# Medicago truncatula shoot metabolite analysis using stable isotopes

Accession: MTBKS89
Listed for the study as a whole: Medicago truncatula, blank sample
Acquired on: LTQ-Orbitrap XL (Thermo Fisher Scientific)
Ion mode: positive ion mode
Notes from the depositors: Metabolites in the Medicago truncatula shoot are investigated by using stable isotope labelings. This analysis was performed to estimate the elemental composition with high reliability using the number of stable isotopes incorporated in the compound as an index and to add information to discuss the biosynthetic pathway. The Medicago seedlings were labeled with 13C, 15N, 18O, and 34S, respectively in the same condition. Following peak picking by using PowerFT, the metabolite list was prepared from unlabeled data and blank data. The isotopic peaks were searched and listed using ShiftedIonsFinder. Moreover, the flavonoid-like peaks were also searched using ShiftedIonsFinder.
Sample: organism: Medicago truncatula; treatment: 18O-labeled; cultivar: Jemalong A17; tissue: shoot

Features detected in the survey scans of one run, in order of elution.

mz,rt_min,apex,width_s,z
319.084,34.63,1.4e5,12,1
102.034,34.67,3.3e5,42,-
747.360,34.67,2.0e5,9,1
782.397,34.67,1.5e5,9,1
465.161,34.71,3.2e5,12,1
663.284,34.71,2.7e5,12,1
447.150,34.71,1.1e5,12,1
1033.536,34.75,6.4e5,14,1
1031.532,34.75,2.1e5,14,1
1057.523,34.75,1.3e5,14,1
537.247,34.75,1.2e5,12,2
1029.528,34.75,1.1e5,12,1
737.412,34.79,1.6e5,14,1
941.512,34.91,2.4e5,12,1
969.506,34.91,1.5e5,12,1
513.753,34.91,1.1e5,12,2
803.482,34.99,2.3e5,12,1
801.478,34.99,1.1e5,12,1
348.219,35.07,1.8e5,118,-
303.100,35.11,3.9e5,12,1
301.096,35.11,2.5e5,12,1
765.370,35.15,1.5e5,12,1
782.397,35.15,1.4e5,12,1
1071.552,35.15,1.1e5,14,1
1088.579,35.15,1.0e5,16,1
201.137,35.22,1.6e5,12,-
199.133,35.26,1.7e5,12,-
223.064,35.38,2.1e5,16,-
1123.593,35.41,1.2e5,9,1
307.084,35.45,5.5e5,12,1
305.079,35.45,2.9e5,10,1
1074.069,35.54,3.6e5,13,-
1073.067,35.54,1.6e5,13,-
295.204,35.54,1.1e5,13,-
1061.555,35.62,1.3e5,10,1
228.196,35.67,3.1e5,22,1
577.776,35.74,7.0e5,31,2
119.731,35.74,6.2e5,9,-
1100.562,35.74,1.1e5,28,-
119.286,35.78,6.8e5,16,-
